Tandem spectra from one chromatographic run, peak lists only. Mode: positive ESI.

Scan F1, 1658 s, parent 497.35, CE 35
M/Z = 184.15,185.12,478.41,479.38,480.44
rel_int = 39,2,100,25,4

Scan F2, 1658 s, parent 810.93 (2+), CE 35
M/Z = 308.27,421.27,456.25,538.36,665.91,666.67,670.89,671.96,680.06,681.06,682.33,722.42,723.14,727.78,728.38,729.08,736.36,737.01,737.63,780.46,787.93,788.65,792.71,793.62,794.59,994.52,995.53,1065.54,1066.54,1067.58,1164.57,1165.57,1166.59,1221.57,1222.57,1223.72
rel_int = 6,3,3,4,14,19,4,3,100,18,3,10,15,7,3,3,84,71,28,3,15,13,5,13,3,7,3,12,8,4,29,19,4,15,10,4

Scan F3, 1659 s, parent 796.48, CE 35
M/Z = 326.26,342.10,356.44,382.31,383.21,384.15,436.09,443.37,453.37,454.29,455.38,456.59,470.68,471.33,472.28,473.34,676.56,707.60,729.79,744.47,745.55,746.49,747.55,748.48,760.78,762.64,764.49,765.50,766.49,767.40,768.67,776.48,777.52,778.52,779.51,780.47
rel_int = 2,3,3,5,3,3,2,4,5,18,13,2,34,100,94,12,2,3,3,3,3,12,8,2,3,5,85,37,8,4,3,17,22,23,21,8

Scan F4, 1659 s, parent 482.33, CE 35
M/Z = 310.44,311.45,341.39,342.42,421.28,422.23,446.37,464.19,465.33
rel_int = 4,1,79,16,7,1,1,100,14

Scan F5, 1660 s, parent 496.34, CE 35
M/Z = 184.14,185.25,478.39,479.34
rel_int = 43,3,100,23

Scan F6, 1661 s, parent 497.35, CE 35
M/Z = 184.12,185.16,478.44,479.44,480.47
rel_int = 40,3,100,28,3

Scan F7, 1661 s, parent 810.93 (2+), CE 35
M/Z = 308.37,421.34,439.30,456.26,538.41,626.36,657.65,665.90,666.58,671.35,680.03,681.05,722.50,723.20,727.72,728.60,736.38,737.09,738.07,787.87,788.60,793.21,794.12,994.48,995.44,1065.49,1066.61,1067.71,1136.60,1164.60,1165.62,1166.69,1221.56,1222.58,1223.57,1358.66
rel_int = 5,3,3,3,3,2,3,19,22,2,96,20,17,11,8,5,100,87,6,12,19,11,7,8,5,14,10,3,4,35,20,7,14,9,6,3

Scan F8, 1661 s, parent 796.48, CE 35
M/Z = 342.24,356.31,382.38,383.23,385.37,436.28,443.43,444.46,453.30,454.32,455.33,456.43,470.42,471.32,472.34,473.45,503.58,544.34,592.63,707.42,745.73,746.55,747.49,748.54,749.54,759.50,762.41,763.86,764.59,765.51,766.61,776.48,777.49,778.47,779.50,780.54
rel_int = 3,3,3,4,2,2,9,2,8,23,19,2,27,100,82,16,3,2,2,3,3,16,13,3,2,3,3,5,95,40,5,13,19,15,22,8

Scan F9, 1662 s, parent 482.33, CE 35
M/Z = 310.53,341.39,342.49,421.25,464.19,465.34,467.65
rel_int = 2,88,15,7,100,15,2

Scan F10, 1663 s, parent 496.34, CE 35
M/Z = 184.09,185.12,478.40,479.39
rel_int = 46,2,100,23

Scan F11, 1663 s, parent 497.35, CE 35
M/Z = 184.13,185.20,258.35,478.42,479.45,480.54
rel_int = 34,2,1,100,20,2

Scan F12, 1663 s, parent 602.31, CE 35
M/Z = 352.31,353.39,370.24,455.36,456.45
rel_int = 4,1,3,100,20

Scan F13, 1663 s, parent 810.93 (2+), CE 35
M/Z = 308.32,439.22,456.32,538.43,609.48,666.09,666.96,671.33,679.91,680.57,681.56,714.44,722.63,723.46,724.13,727.63,728.36,736.67,737.70,764.31,788.12,789.20,792.93,793.86,994.52,995.60,1065.61,1066.60,1067.66,1136.69,1164.58,1165.63,1166.64,1221.68,1222.61,1223.70
rel_int = 3,2,2,2,2,20,4,2,33,32,4,1,17,3,3,5,4,100,21,1,19,3,5,7,5,2,10,4,1,2,16,13,4,9,6,2

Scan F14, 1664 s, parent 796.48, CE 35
M/Z = 327.17,382.18,383.38,384.33,398.35,416.34,426.00,427.37,436.35,443.34,444.49,453.40,454.29,455.38,456.48,470.40,471.32,472.26,473.37,675.55,706.63,744.55,746.51,747.51,748.62,760.39,762.59,764.48,765.47,766.48,767.61,776.74,777.53,778.52,779.49,780.57
rel_int = 2,3,5,3,3,2,2,2,3,8,2,7,20,17,2,21,82,100,16,2,2,2,16,8,3,2,2,86,38,4,4,7,9,14,22,7

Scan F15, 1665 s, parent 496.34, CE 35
M/Z = 184.05,185.12,419.45,478.41,479.38
rel_int = 38,2,1,100,22

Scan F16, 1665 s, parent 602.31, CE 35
M/Z = 352.30,370.12,455.28,456.35,527.31,584.34
rel_int = 4,4,100,25,1,1

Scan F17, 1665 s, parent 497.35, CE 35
M/Z = 184.13,185.20,478.44,479.45,480.38
rel_int = 39,3,100,24,4

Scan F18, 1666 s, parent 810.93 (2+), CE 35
M/Z = 308.20,439.31,456.39,555.47,626.35,665.83,666.59,671.32,680.12,681.05,722.61,723.49,727.79,728.72,736.35,737.13,738.01,764.59,780.46,787.86,788.64,792.88,793.72,794.63,994.51,995.48,1065.45,1066.44,1136.61,1164.62,1165.65,1166.68,1221.68,1222.58,1223.62,1358.63
rel_int = 5,2,3,3,3,18,18,3,97,17,23,7,8,4,99,100,4,2,3,17,14,9,14,3,8,3,13,8,3,32,20,5,15,10,3,2

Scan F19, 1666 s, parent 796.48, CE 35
M/Z = 327.28,381.82,383.54,384.45,398.33,401.26,416.38,443.35,453.26,454.33,455.31,456.41,470.57,471.33,472.32,473.35,666.30,707.41,708.51,728.50,736.58,746.52,747.53,748.45,750.58,762.62,764.45,765.47,766.57,767.58,768.64,776.63,777.60,778.54,779.54,780.61
rel_int = 3,4,2,2,2,2,3,7,6,19,13,7,23,79,100,19,2,2,2,2,3,12,11,2,2,4,76,33,3,2,2,7,7,16,19,6

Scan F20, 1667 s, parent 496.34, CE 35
M/Z = 184.12,185.16,478.44,479.43
rel_int = 40,2,100,21

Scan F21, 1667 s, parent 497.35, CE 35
M/Z = 184.19,185.15,478.36,479.38,480.38
rel_int = 49,2,100,25,3

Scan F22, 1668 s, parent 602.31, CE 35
M/Z = 352.35,353.41,370.15,455.38,456.34
rel_int = 4,1,3,100,23

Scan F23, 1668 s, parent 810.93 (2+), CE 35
M/Z = 308.17,396.41,439.23,510.16,538.36,555.50,666.18,667.20,671.37,679.88,680.60,722.56,723.55,727.60,728.43,736.65,737.60,780.28,788.07,788.96,789.57,792.74,793.48,794.46,994.43,995.34,1065.52,1066.55,1067.68,1164.55,1165.64,1166.69,1221.66,1222.70,1358.55,1359.89
rel_int = 3,2,2,2,2,2,16,4,2,30,39,14,2,4,3,100,21,2,14,3,2,3,7,2,3,3,6,5,2,19,10,3,7,4,2,2

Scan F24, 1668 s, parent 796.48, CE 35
M/Z = 309.07,326.18,327.18,356.27,382.36,383.24,384.43,416.24,443.21,453.37,454.30,455.29,456.33,470.30,471.37,472.33,473.33,547.02,676.58,707.49,708.49,718.72,729.71,736.66,737.62,746.43,747.54,748.62,762.62,764.47,765.49,776.55,777.56,778.52,779.52,780.67
rel_int = 2,2,2,3,3,5,3,2,7,5,17,16,5,22,89,100,17,2,2,4,3,2,2,3,2,13,11,3,2,76,30,3,5,19,18,6

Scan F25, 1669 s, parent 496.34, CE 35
M/Z = 184.05,185.12,478.34,479.51
rel_int = 38,1,100,21

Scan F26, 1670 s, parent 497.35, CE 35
M/Z = 184.18,185.19,478.35,479.38,480.44
rel_int = 38,2,100,20,5

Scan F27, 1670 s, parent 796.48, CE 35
M/Z = 267.26,281.22,309.21,326.37,356.48,381.38,382.26,383.29,384.15,397.52,398.26,426.29,437.14,443.47,453.37,454.32,455.42,456.39,470.29,471.29,472.33,473.31,708.53,736.57,746.50,747.46,748.53,764.50,765.51,768.48,769.61,776.51,777.63,778.49,779.53,780.54
rel_int = 2,2,3,3,3,2,2,4,4,2,3,2,2,7,9,10,20,5,16,84,100,19,3,4,13,8,3,75,33,3,2,4,6,14,24,5

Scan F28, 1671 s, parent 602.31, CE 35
M/Z = 352.34,353.37,370.27,455.30,456.27
rel_int = 5,2,4,100,23

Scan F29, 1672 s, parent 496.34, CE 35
M/Z = 184.05,185.14,478.37,479.44
rel_int = 41,2,100,27

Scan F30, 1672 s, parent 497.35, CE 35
M/Z = 184.10,185.18,478.34,479.40,480.48
rel_int = 39,2,100,23,5

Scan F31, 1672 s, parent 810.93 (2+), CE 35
M/Z = 308.31,421.35,439.28,538.32,626.35,657.59,666.11,666.94,671.03,680.11,681.07,714.34,722.38,723.09,727.89,736.64,737.59,780.46,788.13,789.14,792.86,793.63,794.59,994.48,995.50,1065.58,1066.63,1067.52,1137.66,1164.64,1165.59,1166.56,1221.64,1222.69,1223.57,1358.60
rel_int = 2,2,1,2,1,2,22,4,1,65,9,2,10,11,7,100,17,2,19,3,4,7,4,5,2,8,6,1,2,20,11,6,9,4,2,2

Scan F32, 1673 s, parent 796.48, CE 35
M/Z = 281.20,309.18,326.25,355.70,356.34,382.23,383.23,384.31,385.27,398.38,443.23,444.39,453.37,454.34,455.28,456.42,470.32,471.41,472.36,473.41,546.44,580.28,707.60,708.60,736.65,746.57,747.58,762.61,764.55,765.51,768.59,776.62,777.46,778.50,779.47,780.53
rel_int = 3,2,3,2,2,2,5,2,2,2,6,3,7,14,17,2,11,89,100,18,2,2,2,2,2,8,6,3,52,26,2,2,3,12,14,4

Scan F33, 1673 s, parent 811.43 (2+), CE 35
M/Z = 308.35,439.31,456.26,538.21,657.61,666.15,667.07,671.31,679.45,680.12,681.10,722.38,723.11,727.25,728.13,729.20,736.64,737.57,738.58,780.45,788.07,789.03,792.77,793.62,794.57,994.47,995.60,1065.50,1066.55,1136.56,1164.64,1165.58,1166.51,1221.57,1222.63,1223.70
rel_int = 2,2,2,2,2,15,3,2,1,57,10,7,8,2,5,2,100,22,2,2,13,5,4,6,2,5,2,8,6,2,14,10,4,8,5,2

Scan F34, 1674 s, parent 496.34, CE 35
M/Z = 184.12,185.16,478.43,479.52
rel_int = 37,2,100,22

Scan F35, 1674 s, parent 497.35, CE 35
M/Z = 184.09,185.12,478.37,479.45,480.50
rel_int = 41,2,100,26,3

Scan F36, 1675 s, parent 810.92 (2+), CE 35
M/Z = 308.15,456.12,538.28,609.39,657.80,666.16,667.00,671.61,680.14,680.99,722.57,723.52,727.71,728.34,736.64,737.62,764.51,787.89,788.63,792.93,793.69,794.68,994.39,995.49,1065.59,1066.65,1136.64,1164.60,1165.64,1166.65,1167.53,1221.65,1222.65,1223.75,1358.84,1359.73
rel_int = 4,2,2,2,2,20,3,1,62,15,13,3,5,2,100,17,1,7,9,3,5,1,5,2,10,3,2,20,12,4,2,11,6,2,1,2

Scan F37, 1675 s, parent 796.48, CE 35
M/Z = 325.23,326.12,355.19,356.31,373.62,382.51,383.27,384.28,398.24,399.35,401.37,426.23,437.41,443.29,453.22,454.44,455.35,456.31,470.27,471.28,472.29,473.46,546.31,566.62,707.40,708.35,729.61,746.46,747.48,762.64,764.48,765.55,777.58,778.44,779.49,780.65
rel_int = 2,4,2,3,2,4,4,2,1,2,3,2,1,7,4,14,19,5,14,86,100,20,2,2,2,1,2,7,7,3,55,25,3,7,17,4

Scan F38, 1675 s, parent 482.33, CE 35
M/Z = 310.49,341.36,342.39,421.26,422.23,447.28,464.22,465.26
rel_int = 3,81,12,7,2,2,100,14

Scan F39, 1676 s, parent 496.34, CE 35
M/Z = 184.17,185.29,478.40,479.39
rel_int = 43,2,100,23

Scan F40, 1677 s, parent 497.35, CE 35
M/Z = 184.22,185.24,258.23,478.41,479.42,480.52
rel_int = 43,2,1,100,25,5

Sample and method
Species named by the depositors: Solanum melongena
MS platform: LTQ-FT (Thermo Fisher Scientific)
Sample: cultivar: Senryounigou; tissue: peel of fruit; organism: Solanum melongena
Title: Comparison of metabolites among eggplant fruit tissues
